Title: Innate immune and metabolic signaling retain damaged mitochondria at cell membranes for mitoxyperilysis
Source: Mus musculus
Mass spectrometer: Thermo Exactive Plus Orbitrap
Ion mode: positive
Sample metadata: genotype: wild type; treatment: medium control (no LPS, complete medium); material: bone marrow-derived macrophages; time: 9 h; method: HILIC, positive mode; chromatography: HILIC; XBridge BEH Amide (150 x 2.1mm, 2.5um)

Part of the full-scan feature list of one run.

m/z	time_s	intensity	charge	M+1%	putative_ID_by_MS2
577.5179	659	4.9e6	1	38	C37H69O4+
496.3391	661	9.8e7	1	26	LPC 16:0, C24H50NO7P [M+H]+
323.3178	661	6.6e6	1	19
508.3755	661	6.4e6	1	29
518.3211	661	5.9e6	1	18	LPC 16:0, C24H50NO7P [M+Na]+
790.5563	661	3.5e6	-	-
482.3234	663	1.8e7	1	25
200.2371	665	5.0e7	1	14	C13H30N+
494.3235	665	5.5e6	1	25
480.3077	665	4.0e6	1	28
482.3596	668	1.0e7	1	24
468.3077	672	6.8e6	1	24	LPC 14:0, C22H46NO7P [M+H]+
454.2920	672	6.3e6	1	23	LPE 16:0, C21H44NO7P [M+H]+
524.3705	675	1.1e7	1	29	LPC 18:0, C26H54NO7P [M+H]+
438.2970	677	5.9e6	1	23	LPE O-16:1, C21H44NO6P [M+H]+
522.3549	677	5.8e6	1	27
496.3391	682	2.8e7	1	26	LPC 16:0, C24H50NO7P [M+H]+
300.2889	685	1.1e7	1	20
282.2784	685	6.4e6	1	17
286.3097	685	5.2e6	1	18
339.2884	685	4.2e6	1	22
482.3234	687	5.9e6	1	22
143.1178	694	3.6e6	-	-	C7H15N2O+
130.1589	697	1.8e7	1	9
302.3044	697	3.5e6	1	17
583.3228	699	7.5e6	1	30
192.1745	701	1.0e8	1	14
272.1849	701	3.9e7	1	15	C14H26NO4+
581.3071	701	3.3e6	1	25
138.0427	704	4.9e6	-	-
89.0596	711	9.9e6	-	-
248.2214	713	4.5e7	1	13	C13H30NO3+
113.0344	713	5.5e6	-	-
137.0456	716	4.2e8	1	5
182.1035	716	7.0e6	1	7
138.0427	716	5.7e6	1	5
163.1327	720	8.6e7	-	-
107.0702	725	1.8e7	1	5	C4H11O3+
160.1331	730	6.5e6	1	8
415.2105	732	3.7e6	-	-
268.1033	734	2.0e8	1	11	C10H13N5O4 [M+H]+
114.0661	734	7.7e7	1	4	C4H8N3O+
136.0617	734	1.7e7	1	5
170.1286	734	3.8e6	1	8	C8H16N3O+
269.1011	734	3.4e6	1	7
138.1277	742	5.9e6	1	8	C9H16N+
153.0406	749	1.0e7	-	-
139.0502	751	3.7e6	1	6	Urocanic acid, C6H6N2O2 [M+H]+
146.1175	754	7.8e6	1	8	C7H16NO2+
339.2884	756	3.7e6	1	22
220.1176	761	5.3e7	1	10	pantothenic acid, C9H17NO5 [M+H]+
583.3229	763	6.7e6	1	28
377.2667	763	6.1e6	1	15
265.1783	763	4.1e6	1	12
171.1489	766	4.4e8	1	10	C9H19N2O+
154.1225	766	1.3e7	1	8
164.1361	766	7.6e6	-	-
180.1593	766	4.5e6	-	-
155.9741	768	1.0e7	1	2
98.5119	768	7.1e6	-	-
172.9561	768	5.0e6	-	-
197.0006	768	4.4e6	-	-
131.9297	768	4.0e6	-	-
110.0199	768	3.5e6	-	-
100.1120	770	1.2e7	1	6	C6H14N+
198.0872	770	6.9e6	1	8	C8H12N3O3+
300.2770	778	1.7e7	2	37
129.1022	783	6.2e6	1	6	C6H13N2O+
246.2058	785	3.8e6	1	14	C13H28NO3+
131.9297	785	3.4e6	-	-
158.1538	790	3.8e7	1	10
173.1647	792	1.0e7	1	10
112.0505	792	5.6e6	1	3
118.1225	797	5.2e7	1	0
119.1259	797	3.6e6	-	-
246.1694	799	1.6e7	1	12
202.1799	802	1.5e8	1	12	4-Hydroxy-1-(2-hydroxyethyl)-2,2,6,6-tetramethylpiperidine, C11H23NO2 [M+H]+
199.1804	802	1.2e7	1	12
215.1750	802	3.5e6	1	10	C11H23N2O2+
183.1491	804	5.0e6	1	11
185.1647	806	6.1e7	1	11	C10H21N2O+
137.0457	813	2.3e8	1	6
269.0874	813	1.8e7	1	12
327.1402	813	3.7e6	1	13
138.0428	813	3.4e6	-	-
678.9007	818	3.4e6	2	76
104.1068	825	6.6e8	1	0
105.1102	825	3.7e7	1	0
243.1829	825	6.8e6	-	-
340.0463	825	6.7e6	-	-
713.0645	825	3.7e6	1	9
143.1179	830	6.9e6	1	6	C7H15N2O+
90.0913	835	1.2e7	-	-
338.0493	838	7.9e6	-	-
232.1540	838	6.1e6	1	11	C11H22NO4+
336.0523	838	4.1e6	-	-
179.0404	838	3.5e6	-	-
177.0434	838	3.4e6	-	-
120.1018	840	3.5e6	-	-	C5H14NO2+
137.0709	845	4.5e6	1	6
699.2429	847	6.9e6	1	30	C27H43N2O19+
302.1954	847	5.2e6	1	15
188.0704	852	2.2e8	1	12
205.0969	852	1.1e8	1	13	C11H13N2O2+
146.0600	852	1.1e7	1	9
74.0964	852	1.0e7	-	-
118.0651	852	9.9e6	1	8
174.0582	852	8.8e6	1	6	C7H12NO2S+
159.0916	852	6.5e6	1	8	C10H11N2+
144.0807	852	6.0e6	1	8
132.0807	852	4.2e6	1	10
231.1699	852	3.4e6	-	-
120.0807	854	6.6e8	1	9	C8H10N+
166.0861	854	6.3e8	1	10	C9H11NO2 [M+H]+
131.0491	854	1.3e7	1	10	C9H7O+
149.0596	854	1.2e7	1	9
103.0541	854	1.0e7	1	10
146.1651	856	7.7e6	1	8
295.1643	863	4.1e6	1	15
132.1018	865	4.4e8	1	7
86.0963	865	2.2e8	1	0	C5H12N+
265.1111	865	7.1e7	1	12	C12H17N4OS+
122.0712	865	4.1e7	1	6	C6H8N3+
366.1384	865	3.1e7	1	14	C14H24NO10+
144.0477	865	1.7e7	1	1
87.0997	865	1.3e7	1	2
204.0864	865	1.1e7	1	10
138.0549	865	8.1e6	1	6	C7H8NO2+
186.0759	865	5.7e6	1	7
274.0914	865	5.7e6	1	13	C11H16NO7+
759.9264	865	4.7e6	2	81
218.1384	868	3.6e7	1	12
244.0923	868	7.2e6	1	11
112.0505	870	2.4e7	1	3
358.9787	872	3.9e6	-	-
112.8956	880	1.1e8	-	-
114.8930	880	5.2e7	-	-
201.0886	880	1.3e7	1	9
262.7576	880	1.1e7	-	-
336.6899	880	9.9e6	-	-
260.7603	880	8.4e6	-	-
338.6872	880	6.5e6	-	-
186.8282	880	6.2e6	-	-
334.6926	880	6.0e6	-	-
116.8908	880	5.7e6	-	-
264.7549	880	4.8e6	-	-
188.8254	880	4.4e6	-	-
132.1018	887	2.9e8	1	7
86.0963	887	1.9e8	1	6	C5H12N+
699.2431	887	4.5e6	1	33	C27H43N2O19+
69.0699	887	4.1e6	-	-
204.0865	889	1.0e7	1	9	C8H14NO5+
138.0549	889	9.1e6	1	7	C7H8NO2+
186.0760	889	5.4e6	1	8	C8H12NO4+
366.1385	889	4.9e6	-	-	C14H24NO10+
152.0566	889	4.5e6	-	-	C5H6N5O+
218.1384	892	2.5e7	-	-
374.7340	896	8.8e6	-	-
548.6106	896	4.5e6	-	-
550.6077	896	3.3e6	-	-
186.1181	898	2.8e7	-	-
196.8649	898	2.7e7	-	-
314.7785	898	2.4e7	-	-
430.6957	898	1.9e7	-	-
432.6927	898	1.8e7	-	-
312.7815	898	1.5e7	-	-
316.7755	898	1.5e7	-	-
490.6516	898	1.2e7	-	-
488.6545	898	1.0e7	-	-
434.6898	898	9.8e6	-	-
428.6986	898	8.6e6	-	-
606.5686	898	7.3e6	-	-
492.6487	898	7.2e6	-	-
608.5656	898	6.7e6	-	-
604.5716	898	5.5e6	-	-
664.5266	898	5.1e6	-	-
318.7726	898	5.0e6	-	-
666.5236	898	4.6e6	-	-
782.4393	898	4.5e6	1	8
486.6575	898	4.1e6	-	-
780.4422	898	3.8e6	1	8
610.5615	898	3.6e6	-	-
146.1651	901	1.6e7	1	8	spermidine, C7H19N3 [M+H]+
129.1385	901	3.7e6	1	7
198.8620	907	2.6e7	-	-
256.8202	907	2.6e7	-	-
254.8231	907	2.1e7	-	-
258.8172	907	1.3e7	-	-
200.8590	907	8.3e6	-	-
80.9478	910	2.0e8	-	-
82.9448	910	7.3e7	-	-
138.9064	910	8.6e6	-	-
174.0137	910	8.1e6	-	-
140.9034	910	6.1e6	-	-
572.6542	910	4.9e6	-	-
630.6121	910	4.4e6	-	-
570.6572	910	4.4e6	-	-
632.6093	910	3.7e6	-	-
628.6151	910	3.5e6	-	-
688.5699	910	3.4e6	-	-
